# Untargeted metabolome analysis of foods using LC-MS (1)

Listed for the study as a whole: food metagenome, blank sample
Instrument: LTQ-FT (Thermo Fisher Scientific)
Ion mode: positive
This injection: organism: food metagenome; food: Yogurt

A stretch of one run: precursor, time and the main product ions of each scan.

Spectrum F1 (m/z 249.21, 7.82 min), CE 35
| m/z | rel. int. |
|---|---|
| 64.0832 | 3 |
| 114.9718 | 11 |
| 172.9853 | 100 |
| 174.9964 | 14 |
| 193.0149 | 3 |
| 230.7329 | 5 |

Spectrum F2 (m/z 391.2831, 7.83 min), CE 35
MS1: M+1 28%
| m/z | rel. int. |
|---|---|
| 149.0316 | 69 |
| 150.0270 | 44 |
| 166.9641 | 60 |
| 261.0280 | 24 |
| 261.8920 | 22 |
| 279.0311 | 32 |
| 279.9943 | 100 |
| 346.0861 | 23 |
| 347.2428 | 12 |
| 351.9171 | 17 |

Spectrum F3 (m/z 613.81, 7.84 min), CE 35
| m/z | rel. int. |
|---|---|
| 222.7846 | 45 |
| 484.0626 | 100 |

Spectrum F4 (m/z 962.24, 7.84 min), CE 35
| m/z | rel. int. |
|---|---|
| 280.0146 | 100 |

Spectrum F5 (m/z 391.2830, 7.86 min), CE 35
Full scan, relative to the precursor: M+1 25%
| m/z | rel. int. |
|---|---|
| 149.1642 | 55 |
| 150.1523 | 48 |
| 167.0995 | 33 |
| 168.0869 | 60 |
| 262.3143 | 19 |
| 280.1092 | 100 |
| 303.0868 | 23 |
| 317.8419 | 29 |
| 351.7114 | 19 |
| 374.9843 | 30 |

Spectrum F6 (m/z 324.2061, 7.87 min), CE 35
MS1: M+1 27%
| m/z | rel. int. |
|---|---|
| 268.1939 | 23 |
| 269.2816 | 100 |
| 307.2425 | 2 |

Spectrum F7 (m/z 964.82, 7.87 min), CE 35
| m/z | rel. int. |
|---|---|
| 316.4458 | 100 |
| 918.7784 | 32 |

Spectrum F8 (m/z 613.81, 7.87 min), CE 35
| m/z | rel. int. |
|---|---|
| 415.3418 | 44 |
| 454.0367 | 32 |
| 568.1500 | 64 |
| 569.8763 | 57 |
| 572.4659 | 100 |
| 576.9495 | 27 |
| 577.9856 | 39 |
| 584.8587 | 30 |
| 596.2413 | 71 |
| 597.6270 | 81 |

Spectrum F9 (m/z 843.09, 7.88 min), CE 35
| m/z | rel. int. |
|---|---|
| 577.0287 | 61 |
| 659.4121 | 21 |
| 834.7437 | 100 |

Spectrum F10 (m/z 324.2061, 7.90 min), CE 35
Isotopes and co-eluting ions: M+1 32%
| m/z | rel. int. |
|---|---|
| 213.0212 | 2 |
| 268.0979 | 23 |
| 269.2167 | 100 |
| 279.1685 | 2 |

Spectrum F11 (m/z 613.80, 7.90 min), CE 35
| m/z | rel. int. |
|---|---|
| 392.3008 | 15 |
| 483.2227 | 23 |
| 521.2020 | 16 |
| 552.6873 | 33 |
| 567.8646 | 100 |
| 570.1142 | 84 |
| 570.8464 | 21 |
| 573.0121 | 42 |
| 575.8922 | 16 |
| 586.9490 | 35 |

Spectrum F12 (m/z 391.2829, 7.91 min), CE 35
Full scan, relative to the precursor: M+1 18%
| m/z | rel. int. |
|---|---|
| 148.9809 | 100 |
| 149.9330 | 36 |
| 167.0631 | 99 |
| 168.0994 | 41 |
| 278.7338 | 72 |
| 280.1388 | 82 |
| 325.2679 | 19 |
| 351.1290 | 15 |
| 371.2346 | 24 |
| 375.0930 | 14 |

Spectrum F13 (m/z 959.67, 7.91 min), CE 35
| m/z | rel. int. |
|---|---|
| 932.5933 | 39 |
| 941.2852 | 12 |
| 948.9326 | 100 |

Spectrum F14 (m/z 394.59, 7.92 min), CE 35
| m/z | rel. int. |
|---|---|
| 216.2033 | 34 |
| 284.1016 | 27 |
| 293.1492 | 100 |
| 335.1434 | 52 |
| 348.9681 | 77 |
| 352.9508 | 56 |
| 353.9143 | 46 |
| 366.9294 | 27 |
| 376.0194 | 39 |
| 378.8559 | 36 |

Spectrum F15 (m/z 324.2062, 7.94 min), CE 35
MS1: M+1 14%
| m/z | rel. int. |
|---|---|
| 268.0492 | 29 |
| 269.1349 | 100 |
| 306.8777 | 4 |

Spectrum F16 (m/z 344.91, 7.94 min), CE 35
| m/z | rel. int. |
|---|---|
| 267.1108 | 56 |
| 284.9391 | 11 |
| 304.1773 | 13 |
| 316.7455 | 19 |
| 318.0120 | 42 |
| 326.6687 | 100 |

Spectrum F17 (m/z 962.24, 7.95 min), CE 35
| m/z | rel. int. |
|---|---|
| 925.6995 | 100 |
| 940.1531 | 68 |
| 954.2803 | 38 |
| 956.6890 | 35 |

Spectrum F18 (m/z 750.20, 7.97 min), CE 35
| m/z | rel. int. |
|---|---|
| 489.6267 | 10 |
| 723.3502 | 100 |

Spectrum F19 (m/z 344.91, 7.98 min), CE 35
| m/z | rel. int. |
|---|---|
| 133.0922 | 17 |
| 255.2978 | 6 |
| 282.0779 | 11 |
| 298.1400 | 17 |
| 299.2604 | 52 |
| 303.8400 | 11 |
| 317.2052 | 12 |
| 326.9997 | 100 |
| 328.2232 | 37 |
| 335.6652 | 44 |

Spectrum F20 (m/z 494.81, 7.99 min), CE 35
| m/z | rel. int. |
|---|---|
| 267.1287 | 13 |
| 447.4409 | 16 |
| 453.9858 | 100 |
| 454.9472 | 23 |
| 465.1463 | 36 |
| 467.4681 | 30 |
| 472.1311 | 17 |
| 477.1308 | 52 |

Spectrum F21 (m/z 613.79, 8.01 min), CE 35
| m/z | rel. int. |
|---|---|
| 228.5510 | 29 |
| 586.3104 | 100 |
| 596.2078 | 85 |

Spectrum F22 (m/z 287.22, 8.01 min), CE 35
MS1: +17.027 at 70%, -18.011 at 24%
| m/z | rel. int. |
|---|---|
| 174.9654 | 22 |
| 183.0274 | 18 |
| 199.0485 | 82 |
| 217.1965 | 24 |
| 225.0584 | 27 |
| 245.9213 | 42 |
| 246.9337 | 19 |
| 269.1535 | 52 |
| 270.2389 | 22 |
| 278.1382 | 100 |

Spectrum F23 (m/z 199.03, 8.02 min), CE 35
| m/z | rel. int. |
|---|---|
| 78.9858 | 15 |
| 80.9777 | 23 |
| 92.9682 | 10 |
| 93.9565 | 7 |
| 99.9364 | 23 |
| 106.9828 | 10 |
| 110.8579 | 31 |
| 158.0036 | 100 |
| 171.1198 | 7 |
| 180.9956 | 72 |

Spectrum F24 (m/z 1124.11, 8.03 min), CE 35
| m/z | rel. int. |
|---|---|
| 450.8384 | 55 |
| 821.5479 | 62 |
| 892.3794 | 100 |

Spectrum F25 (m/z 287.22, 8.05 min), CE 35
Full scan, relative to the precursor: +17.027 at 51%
| m/z | rel. int. |
|---|---|
| 147.0057 | 18 |
| 184.9224 | 15 |
| 213.0815 | 13 |
| 224.9627 | 13 |
| 245.9550 | 13 |
| 251.7911 | 17 |
| 266.0302 | 14 |
| 269.0327 | 30 |
| 270.0363 | 11 |
| 277.9673 | 100 |

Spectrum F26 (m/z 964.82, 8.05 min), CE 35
| m/z | rel. int. |
|---|---|
| 366.5005 | 31 |
| 448.2604 | 10 |
| 900.0995 | 100 |

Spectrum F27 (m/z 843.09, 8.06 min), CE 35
| m/z | rel. int. |
|---|---|
| 623.6115 | 21 |
| 772.3725 | 55 |
| 777.4493 | 83 |
| 783.3183 | 100 |

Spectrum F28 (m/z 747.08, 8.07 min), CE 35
| m/z | rel. int. |
|---|---|
| 633.3801 | 33 |
| 694.0214 | 100 |
| 705.5386 | 17 |

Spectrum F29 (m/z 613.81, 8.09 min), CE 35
| m/z | rel. int. |
|---|---|
| 256.9226 | 20 |
| 290.2733 | 52 |
| 499.9598 | 11 |
| 533.8719 | 67 |
| 550.4150 | 52 |
| 568.1855 | 31 |
| 595.4908 | 100 |
| 596.1959 | 41 |

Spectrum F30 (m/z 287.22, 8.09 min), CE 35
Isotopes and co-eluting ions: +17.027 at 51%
| m/z | rel. int. |
|---|---|
| 111.0743 | 15 |
| 169.0276 | 18 |
| 175.0686 | 11 |
| 191.2155 | 27 |
| 223.0907 | 10 |
| 224.9603 | 42 |
| 234.9435 | 58 |
| 245.7569 | 100 |
| 269.0284 | 56 |
| 277.8536 | 38 |

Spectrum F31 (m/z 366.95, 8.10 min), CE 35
| m/z | rel. int. |
|---|---|
| 144.9228 | 16 |
| 162.9927 | 12 |
| 267.9560 | 8 |
| 286.2674 | 17 |
| 313.3315 | 18 |
| 317.9390 | 19 |
| 322.0415 | 38 |
| 325.9128 | 19 |
| 349.0767 | 9 |
| 358.0887 | 100 |

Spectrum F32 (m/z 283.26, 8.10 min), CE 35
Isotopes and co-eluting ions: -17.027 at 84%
| m/z | rel. int. |
|---|---|
| 109.1466 | 12 |
| 135.0969 | 10 |
| 143.1388 | 12 |
| 149.1432 | 11 |
| 153.0010 | 11 |
| 176.9659 | 26 |
| 182.9489 | 11 |
| 241.9304 | 34 |
| 247.2457 | 62 |
| 265.1483 | 100 |

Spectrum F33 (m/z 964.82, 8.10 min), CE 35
| m/z | rel. int. |
|---|---|
| 919.2428 | 100 |

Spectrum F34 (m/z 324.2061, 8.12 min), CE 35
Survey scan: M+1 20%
| m/z | rel. int. |
|---|---|
| 212.0685 | 3 |
| 268.2337 | 100 |

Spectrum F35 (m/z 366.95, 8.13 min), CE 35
| m/z | rel. int. |
|---|---|
| 174.8961 | 6 |
| 266.1356 | 13 |
| 283.0974 | 17 |
| 309.0760 | 6 |
| 311.7035 | 13 |
| 320.9924 | 5 |
| 325.6979 | 8 |
| 345.9438 | 9 |
| 349.1763 | 13 |
| 357.9282 | 100 |

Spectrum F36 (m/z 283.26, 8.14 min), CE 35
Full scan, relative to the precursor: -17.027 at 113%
| m/z | rel. int. |
|---|---|
| 106.8884 | 8 |
| 111.1032 | 10 |
| 133.1110 | 10 |
| 163.1275 | 9 |
| 177.0716 | 20 |
| 205.1306 | 7 |
| 241.8182 | 48 |
| 247.2924 | 80 |
| 265.2190 | 100 |
| 266.1481 | 8 |

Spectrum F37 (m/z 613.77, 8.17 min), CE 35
| m/z | rel. int. |
|---|---|
| 355.0878 | 85 |
| 525.9564 | 35 |
| 596.2308 | 100 |

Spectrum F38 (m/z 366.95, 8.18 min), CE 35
| m/z | rel. int. |
|---|---|
| 186.7987 | 20 |
| 197.0549 | 18 |
| 257.2743 | 5 |
| 313.1615 | 21 |
| 322.3202 | 100 |
| 325.7657 | 15 |
| 326.6578 | 63 |
| 335.1519 | 7 |
| 343.6851 | 9 |
| 358.2511 | 73 |

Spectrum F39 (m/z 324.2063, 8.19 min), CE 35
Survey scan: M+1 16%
| m/z | rel. int. |
|---|---|
| 212.1532 | 3 |
| 268.1564 | 100 |

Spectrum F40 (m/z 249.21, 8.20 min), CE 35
| m/z | rel. int. |
|---|---|
| 100.9310 | 5 |
| 114.9388 | 35 |
| 116.8376 | 13 |
| 172.9379 | 100 |
| 174.8694 | 8 |
| 193.1306 | 4 |
| 207.8881 | 3 |
| 220.8554 | 5 |
| 231.1300 | 16 |

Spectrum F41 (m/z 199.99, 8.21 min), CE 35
| m/z | rel. int. |
|---|---|
| 158.8385 | 100 |
| 181.9604 | 2 |

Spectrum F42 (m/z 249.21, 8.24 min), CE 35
| m/z | rel. int. |
|---|---|
| 115.0558 | 16 |
| 116.8904 | 12 |
| 172.8368 | 100 |
| 176.0052 | 4 |
| 193.0331 | 4 |
| 207.0408 | 4 |
| 230.8446 | 20 |

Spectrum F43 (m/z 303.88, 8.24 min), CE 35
| m/z | rel. int. |
|---|---|
| 218.8569 | 4 |
| 258.1537 | 6 |
| 262.9895 | 100 |
| 274.9473 | 3 |
| 280.8394 | 49 |
| 282.7015 | 7 |
| 285.2924 | 4 |
| 289.1046 | 4 |
| 291.7652 | 8 |
| 294.1457 | 3 |

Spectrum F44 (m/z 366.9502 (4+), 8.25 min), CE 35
| m/z | rel. int. |
|---|---|
| 313.1102 | 2 |
| 326.5703 | 3 |
| 358.1620 | 4 |
| 417.1204 | 4 |
| 423.2748 | 8 |
| 429.1385 | 33 |
| 435.2408 | 100 |

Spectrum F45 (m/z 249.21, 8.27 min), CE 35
| m/z | rel. int. |
|---|---|
| 114.9264 | 32 |
| 116.9914 | 10 |
| 132.9750 | 3 |
| 172.9104 | 100 |
| 174.7926 | 7 |
| 193.2001 | 11 |
| 203.0374 | 5 |
| 208.0074 | 4 |
| 208.8110 | 4 |
| 230.8263 | 12 |

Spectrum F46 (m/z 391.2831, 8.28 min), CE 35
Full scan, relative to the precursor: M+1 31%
| m/z | rel. int. |
|---|---|
| 149.0142 | 100 |
| 149.9808 | 54 |
| 166.9043 | 53 |
| 279.0958 | 27 |
| 279.9832 | 86 |
| 304.9980 | 12 |
| 361.1447 | 25 |
| 362.7912 | 12 |
| 371.3388 | 26 |
| 373.9613 | 16 |

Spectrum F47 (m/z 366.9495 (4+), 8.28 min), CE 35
| m/z | rel. int. |
|---|---|
| 322.0974 | 3 |
| 326.6478 | 2 |
| 358.1418 | 4 |
| 417.2991 | 3 |
| 423.1038 | 6 |
| 429.1189 | 36 |
| 429.8756 | 2 |
| 435.1761 | 100 |
| 435.8433 | 4 |

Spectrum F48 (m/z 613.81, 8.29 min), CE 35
| m/z | rel. int. |
|---|---|
| 276.3433 | 36 |
| 454.7072 | 65 |
| 537.1680 | 100 |

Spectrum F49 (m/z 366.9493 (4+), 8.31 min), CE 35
| m/z | rel. int. |
|---|---|
| 305.7545 | 2 |
| 313.2231 | 3 |
| 322.0785 | 3 |
| 326.7212 | 3 |
| 358.0932 | 4 |
| 381.2308 | 4 |
| 417.1138 | 3 |
| 423.1113 | 9 |
| 429.1995 | 35 |
| 435.2389 | 100 |

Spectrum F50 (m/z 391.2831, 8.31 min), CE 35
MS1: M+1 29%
| m/z | rel. int. |
|---|---|
| 149.0164 | 94 |
| 149.9891 | 42 |
| 166.8607 | 26 |
| 167.9276 | 15 |
| 260.8965 | 100 |
| 278.9182 | 35 |
| 280.0126 | 99 |
| 323.2883 | 16 |
| 364.3456 | 61 |
| 374.3258 | 19 |

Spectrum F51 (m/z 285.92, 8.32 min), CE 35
| m/z | rel. int. |
|---|---|
| 128.8810 | 10 |
| 231.1892 | 15 |
| 251.2415 | 71 |
| 251.9414 | 23 |
| 254.0706 | 100 |
| 260.1749 | 32 |
| 260.7997 | 12 |
| 266.8754 | 14 |
| 274.9996 | 37 |
| 279.2690 | 13 |

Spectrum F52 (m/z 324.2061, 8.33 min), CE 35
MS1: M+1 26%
| m/z | rel. int. |
|---|---|
| 269.2597 | 100 |
| 306.9677 | 4 |

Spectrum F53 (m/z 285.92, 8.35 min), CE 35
| m/z | rel. int. |
|---|---|
| 129.9881 | 7 |
| 147.0647 | 14 |
| 229.8528 | 13 |
| 231.1242 | 8 |
| 248.0066 | 6 |
| 254.0521 | 51 |
| 260.2997 | 9 |
| 267.2655 | 8 |
| 274.7438 | 14 |
| 277.2881 | 100 |

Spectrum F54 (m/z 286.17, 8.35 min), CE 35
| m/z | rel. int. |
|---|---|
| 130.0583 | 7 |
| 147.0139 | 16 |
| 183.0499 | 6 |
| 229.7454 | 12 |
| 231.0929 | 12 |
| 247.9457 | 6 |
| 254.0752 | 100 |
| 255.1597 | 7 |
| 260.2415 | 22 |
| 274.7646 | 18 |

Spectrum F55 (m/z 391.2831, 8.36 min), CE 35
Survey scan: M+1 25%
| m/z | rel. int. |
|---|---|
| 112.1371 | 16 |
| 148.9105 | 75 |
| 149.9699 | 37 |
| 166.9135 | 49 |
| 279.0837 | 21 |
| 280.1476 | 100 |
| 351.1843 | 13 |
| 367.7436 | 15 |
| 374.7066 | 39 |
| 380.3615 | 58 |

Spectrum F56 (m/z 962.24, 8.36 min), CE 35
| m/z | rel. int. |
|---|---|
| 827.8934 | 67 |
| 905.1930 | 100 |

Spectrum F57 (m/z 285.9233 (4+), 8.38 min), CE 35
| m/z | rel. int. |
|---|---|
| 234.7157 | 30 |
| 251.2467 | 43 |
| 254.1154 | 47 |
| 270.3697 | 24 |
| 277.4576 | 100 |
| 312.0325 | 52 |
| 326.4399 | 31 |
| 332.3479 | 30 |
| 338.3681 | 40 |
| 382.3415 | 20 |

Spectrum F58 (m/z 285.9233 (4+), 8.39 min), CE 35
| m/z | rel. int. |
|---|---|
| 234.6284 | 28 |
| 251.1686 | 49 |
| 254.1075 | 46 |
| 260.1259 | 19 |
| 277.2891 | 100 |
| 311.8823 | 72 |
| 326.4744 | 70 |
| 332.5006 | 29 |
| 338.4122 | 56 |
| 382.4412 | 19 |

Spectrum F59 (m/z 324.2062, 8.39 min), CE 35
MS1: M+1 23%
| m/z | rel. int. |
|---|---|
| 268.0851 | 16 |
| 269.2460 | 100 |

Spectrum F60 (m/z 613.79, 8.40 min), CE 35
| m/z | rel. int. |
|---|---|
| 381.0802 | 21 |
| 397.3145 | 30 |
| 444.3109 | 16 |
| 554.2019 | 18 |
| 560.3679 | 31 |
| 596.2209 | 100 |
| 600.7409 | 25 |
